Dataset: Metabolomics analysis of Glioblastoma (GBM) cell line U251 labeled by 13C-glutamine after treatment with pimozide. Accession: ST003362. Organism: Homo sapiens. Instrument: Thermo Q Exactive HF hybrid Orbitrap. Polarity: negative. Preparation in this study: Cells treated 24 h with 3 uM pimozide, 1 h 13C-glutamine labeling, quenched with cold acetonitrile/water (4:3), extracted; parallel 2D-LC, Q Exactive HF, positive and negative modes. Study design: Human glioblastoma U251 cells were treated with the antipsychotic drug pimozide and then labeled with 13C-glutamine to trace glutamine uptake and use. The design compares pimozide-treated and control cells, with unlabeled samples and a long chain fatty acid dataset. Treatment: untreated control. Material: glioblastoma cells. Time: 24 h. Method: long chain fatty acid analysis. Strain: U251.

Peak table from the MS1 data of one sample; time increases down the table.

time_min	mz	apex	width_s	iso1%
16.18	683.478	6.9e4	4	-
16.18	317.161	6.6e4	6	-
16.18	317.124	6.5e4	16	-
16.18	281.025	6.3e4	5	-
16.19	430.333	1.8e5	2	32
16.19	273.098	1.6e5	5	-
16.19	265.148	1.3e5	1	-
16.19	359.172	1.1e5	2	-
16.19	386.192	6.2e4	3	-
16.19	352.256	4.1e5	5	-
16.19	570.545	2.1e5	3	-
16.19	389.270	1.8e5	3	-
16.19	273.134	1.4e5	1	-
16.19	339.201	1.1e5	2	-
16.19	185.082	7.5e4	11	-
16.19	641.573	1.5e5	1	-
16.19	202.997	1.3e5	3	-
16.19	320.245	1.2e5	1	-
16.19	341.271	1.2e5	2	-
16.20	439.378	1.1e5	2	-
16.20	375.167	7.2e4	7	-
16.20	321.238	2.0e5	3	-
16.20	402.164	2.2e5	4	-
16.20	235.003	1.4e5	3	-
16.20	591.525	1.2e5	3	-
16.20	247.001	1.1e5	81	-
16.21	249.019	9.7e4	4	-
16.21	419.238	9.5e4	7	-
16.21	652.463	9.2e4	3	-
16.21	271.118	8.5e4	4	-
16.21	597.400	7.1e4	2	-
16.21	427.197	8.1e4	4	-
16.21	404.162	1.2e5	1	-
16.21	657.506	1.2e5	3	-
16.21	287.113	1.0e5	3	-
16.21	367.274	9.1e4	1	-
16.21	259.118	8.7e4	6	-
16.21	355.286	7.8e4	3	-
16.21	445.209	7.7e4	5	-
16.22	349.274	1.4e5	2	-
